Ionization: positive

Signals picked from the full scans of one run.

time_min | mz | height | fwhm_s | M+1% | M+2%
5.31 | 592.064 | 5.3e1 | 4 | - | -
5.31 | 590.092 | 2.5e1 | 4 | - | -
5.32 | 735.209 | 2.9e1 | 4 | - | -
5.33 | 158.005 | 1.8e1 | 5 | - | -
5.34 | 815.207 | 6.0e1 | 3 | - | -
5.34 | 137.099 | 2.8e1 | 2 | - | -
5.35 | 133.103 | 5.5e1 | 3 | - | -
5.35 | 801.223 | 3.0e1 | 4 | - | -
5.36 | 149.138 | 3.3e1 | 2 | - | -
5.36 | 677.232 | 1.3e1 | 4 | - | -
5.36 | 111.983 | 1.2e1 | 6 | - | -
5.37 | 1122.355 | 1.4e1 | 4 | - | -
5.38 | 839.325 | 2.3e1 | 4 | - | -
5.38 | 867.279 | 2.2e1 | 4 | - | -
5.39 | 115.964 | 1.2e1 | 5 | - | -
5.41 | 201.011 | 1.5e1 | 9 | - | -
5.42 | 128.954 | 3.6e1 | 3 | - | -
5.42 | 112.020 | 2.0e1 | 10 | - | -
5.43 | 155.001 | 3.0e1 | 6 | - | -
5.43 | 149.026 | 2.2e1 | 2 | - | -
5.44 | 684.195 | 4.5e1 | 3 | - | -
5.45 | 102.095 | 2.4e1 | 15 | - | -
5.45 | 158.007 | 1.6e1 | 4 | - | -
5.46 | 491.132 | 5.9e1 | 5 | - | -
5.46 | 641.189 | 2.6e1 | 5 | - | -
5.47 | 155.005 | 2.7e1 | 12 | - | -
5.48 | 744.216 | 5.7e1 | 4 | - | -
5.48 | 509.139 | 3.9e1 | 4 | - | -
5.48 | 283.157 | 3.2e1 | 2 | - | -
5.48 | 441.218 | 2.3e1 | 5 | - | -
5.49 | 741.207 | 4.5e1 | 4 | - | -
5.49 | 100.512 | 1.4e1 | 10 | - | -
5.49 | 883.281 | 1.2e1 | 5 | - | -
5.50 | 479.124 | 1.5e1 | 3 | - | -
5.51 | 727.207 | 1.9e1 | 4 | - | -
5.53 | 672.225 | 2.7e1 | 4 | - | -
5.53 | 711.207 | 2.3e1 | 3 | - | -
5.53 | 159.971 | 1.1e1 | 6 | - | -
5.54 | 692.214 | 3.3e1 | 5 | - | -
5.56 | 803.247 | 3.6e1 | 4 | - | -
5.56 | 716.210 | 3.0e1 | 3 | - | -
5.56 | 537.238 | 1.5e1 | 3 | - | -
5.56 | 209.085 | 1.5e1 | 3 | - | -
5.56 | 114.974 | 1.1e1 | 6 | - | -
5.56 | 112.022 | 1.5e1 | 6 | - | -
5.57 | 271.198 | 5.4e1 | 3 | - | -
5.57 | 115.969 | 1.8e1 | 5 | - | -
5.57 | 111.982 | 1.3e1 | 2 | - | -
5.58 | 317.256 | 4.3e1 | 3 | - | -
5.58 | 666.215 | 4.3e1 | 4 | - | -
5.61 | 516.153 | 1.6e1 | 5 | - | -
5.63 | 721.203 | 1.5e1 | 4 | - | -
5.65 | 563.292 | 4.8e1 | 3 | - | -
5.65 | 519.258 | 3.2e1 | 3 | - | -
5.65 | 158.004 | 1.6e1 | 6 | - | -
5.66 | 997.325 | 2.8e1 | 5 | - | -
5.66 | 460.051 | 1.5e1 | 3 | - | -
5.66 | 114.969 | 1.1e1 | 5 | - | -
5.66 | 677.221 | 1.1e1 | 5 | - | -
5.66 | 799.197 | 1.1e1 | 4 | - | -
5.67 | 967.312 | 1.3e1 | 3 | - | -
5.68 | 130.971 | 4.0e1 | 36 | - | -
5.68 | 331.086 | 1.5e1 | 5 | - | -
5.69 | 859.200 | 3.1e1 | 2 | - | -
5.69 | 112.020 | 1.7e1 | 6 | - | -
5.69 | 111.982 | 1.7e1 | 7 | - | -
5.69 | 805.274 | 1.4e1 | 5 | - | -
5.69 | 115.974 | 1.1e1 | 5 | - | -
5.70 | 128.954 | 3.4e1 | 3 | - | -
5.70 | 671.203 | 2.3e1 | 3 | - | -
5.72 | 653.199 | 1.3e1 | 5 | - | -
5.74 | 128.956 | 4.9e1 | 7 | - | -
5.74 | 677.385 | 4.6e1 | 3 | - | -
5.74 | 158.009 | 1.8e1 | 5 | - | -
5.75 | 207.164 | 2.2e1 | 3 | - | -
5.77 | 186.962 | 2.5e1 | 9 | - | -
5.79 | 831.214 | 1.2e1 | 4 | - | -
5.80 | 1429.533 | 3.0e1 | 5 | - | -
5.80 | 112.017 | 2.3e1 | 21 | - | -
5.80 | 158.007 | 1.9e1 | 4 | - | -
5.80 | 660.170 | 1.5e1 | 5 | - | -
5.83 | 219.107 | 5.3e1 | 4 | - | -
5.85 | 210.028 | 3.8e1 | 3 | - | -
5.85 | 351.072 | 1.5e1 | 2 | - | -
5.88 | 139.044 | 5.5e1 | 3 | - | -
5.88 | 237.962 | 5.5e1 | 5 | - | -
5.89 | 493.146 | 1.3e1 | 4 | - | -
5.89 | 121.032 | 2.7e1 | 3 | - | -
5.89 | 269.183 | 1.5e1 | 6 | - | -
5.92 | 689.218 | 4.8e1 | 4 | 50 | -
5.94 | 201.018 | 1.8e1 | 8 | - | -
5.94 | 1465.220 | 1.7e1 | 4 | - | -
5.95 | 688.214 | 2.5e1 | 2 | - | -
5.97 | 128.956 | 3.9e1 | 5 | - | -
5.98 | 821.281 | 1.2e1 | 3 | - | -
5.99 | 741.212 | 5.9e1 | 5 | - | -
5.99 | 815.219 | 1.2e1 | 5 | - | -
6.00 | 193.128 | 6.1e1 | 4 | - | -
6.00 | 742.226 | 1.9e1 | 4 | - | -
6.00 | 285.186 | 1.4e1 | 4 | - | -
6.01 | 102.093 | 2.3e1 | 25 | - | -
6.01 | 111.985 | 1.5e1 | 7 | - | -
6.03 | 570.354 | 3.9e1 | 3 | - | -
6.03 | 201.009 | 2.4e1 | 6 | - | -
6.03 | 110.020 | 2.1e1 | 17 | - | -
6.04 | 186.962 | 3.8e1 | 4 | - | -
6.04 | 701.213 | 2.3e1 | 3 | - | -
6.04 | 808.365 | 1.7e1 | 4 | - | -
6.05 | 469.122 | 6.0e1 | 4 | - | -
6.05 | 631.181 | 4.8e1 | 6 | - | -
6.05 | 130.973 | 3.5e1 | 4 | - | -
6.05 | 433.248 | 2.7e1 | 4 | - | -
6.05 | 115.966 | 1.5e1 | 9 | - | -
6.06 | 807.353 | 2.9e1 | 4 | - | -
6.06 | 353.098 | 1.9e1 | 5 | - | -
6.07 | 641.190 | 2.0e1 | 3 | - | -
6.09 | 761.210 | 5.3e1 | 4 | - | -
6.09 | 967.377 | 1.1e1 | 3 | - | -
6.11 | 570.353 | 3.1e1 | 3 | - | -
6.11 | 331.089 | 6.1e1 | 5 | - | -
6.12 | 691.223 | 3.3e1 | 4 | - | -
6.13 | 629.138 | 5.4e1 | 5 | - | -
6.16 | 128.955 | 4.0e1 | 12 | - | -
6.16 | 817.254 | 2.0e1 | 4 | - | -
6.16 | 155.003 | 3.2e1 | 11 | - | -
6.20 | 185.990 | 1.3e1 | 3 | - | -
6.21 | 342.317 | 5.5e1 | 4 | - | -
6.22 | 115.966 | 1.4e1 | 5 | - | -
6.22 | 102.092 | 1.9e1 | 8 | - | -
6.23 | 661.298 | 3.4e1 | 4 | - | -
6.23 | 479.137 | 2.2e1 | 5 | - | -
6.23 | 855.351 | 1.6e1 | 4 | - | -
6.23 | 662.280 | 1.3e1 | 4 | - | -
6.26 | 158.007 | 2.1e1 | 12 | - | -
6.27 | 509.157 | 4.1e1 | 5 | - | -
6.27 | 110.017 | 2.3e1 | 4 | - | -
6.28 | 100.511 | 1.8e1 | 27 | - | -
6.30 | 817.251 | 1.1e1 | 5 | - | -
6.30 | 112.958 | 1.1e1 | 7 | - | -
6.31 | 179.146 | 4.7e1 | 3 | - | -
6.31 | 112.964 | 1.1e1 | 4 | - | -
6.32 | 161.133 | 2.9e1 | 3 | - | -
6.32 | 463.318 | 2.4e1 | 4 | - | -
6.32 | 644.375 | 1.2e1 | 5 | - | -
6.33 | 463.302 | 1.9e1 | 5 | - | -
6.33 | 714.300 | 5.1e1 | 5 | 58 | -
6.33 | 257.235 | 3.1e1 | 4 | - | -
6.33 | 283.246 | 2.8e1 | 5 | - | -
6.33 | 197.159 | 2.6e1 | 4 | - | -
6.34 | 475.142 | 3.0e1 | 3 | - | -
6.35 | 457.119 | 5.1e1 | 4 | - | -
6.35 | 643.377 | 2.9e1 | 6 | - | -
6.35 | 344.208 | 1.0e1 | 4 | - | -
6.36 | 670.189 | 1.6e1 | 3 | - | -
6.36 | 515.130 | 1.5e1 | 4 | - | -
6.37 | 155.005 | 3.2e1 | 10 | - | -
6.37 | 587.080 | 1.7e1 | 2 | - | -
6.38 | 447.222 | 2.1e1 | 3 | - | -
6.38 | 139.995 | 1.3e1 | 4 | - | -
6.38 | 114.076 | 1.1e1 | 5 | - | -
6.39 | 186.963 | 2.5e1 | 4 | - | -
6.40 | 128.956 | 4.7e1 | 13 | - | -
6.40 | 102.094 | 2.0e1 | 6 | - | -
6.41 | 110.021 | 2.1e1 | 8 | - | -
6.41 | 115.970 | 1.3e1 | 4 | - | -
6.41 | 601.353 | 1.3e1 | 4 | - | -
6.42 | 159.122 | 2.8e1 | 5 | - | -
6.43 | 114.974 | 1.3e1 | 4 | - | -
6.44 | 177.130 | 3.4e1 | 3 | - | -
6.44 | 171.999 | 1.3e1 | 8 | - | -
6.44 | 184.992 | 1.3e1 | 4 | - | -
6.44 | 112.963 | 1.1e1 | 4 | - | -
6.45 | 419.106 | 5.0e1 | 6 | - | -
6.45 | 155.001 | 3.1e1 | 6 | - | -
6.45 | 177.136 | 3.0e1 | 3 | - | -
6.45 | 730.228 | 1.6e1 | 5 | - | -
6.46 | 182.988 | 2.1e1 | 3 | - | -
6.46 | 269.145 | 2.0e1 | 4 | - | -
6.48 | 112.019 | 2.9e1 | 33 | - | -
6.48 | 405.133 | 2.4e1 | 4 | - | -
6.48 | 102.093 | 2.2e1 | 14 | - | -
6.49 | 729.210 | 3.7e1 | 5 | - | -
6.49 | 185.990 | 1.4e1 | 6 | - | -
6.49 | 128.953 | 5.0e1 | 4 | - | -
6.52 | 186.964 | 3.6e1 | 8 | - | -
6.52 | 143.964 | 1.2e1 | 5 | - | -
6.53 | 130.971 | 4.3e1 | 27 | - | -
6.53 | 130.013 | 1.2e1 | 9 | - | -
6.53 | 114.978 | 1.2e1 | 6 | - | -
6.54 | 111.986 | 1.8e1 | 7 | - | -
6.54 | 699.226 | 1.5e1 | 4 | - | -
6.55 | 158.008 | 1.9e1 | 16 | - | -
6.56 | 115.966 | 2.2e1 | 8 | - | -
6.56 | 159.972 | 1.6e1 | 7 | - | -
6.59 | 110.020 | 2.1e1 | 9 | - | -
6.60 | 800.300 | 3.6e1 | 6 | - | -
6.61 | 801.305 | 3.3e1 | 5 | - | -
6.61 | 201.008 | 2.0e1 | 5 | - | -
6.62 | 111.983 | 1.8e1 | 6 | - | -
6.63 | 764.424 | 3.4e1 | 3 | - | -
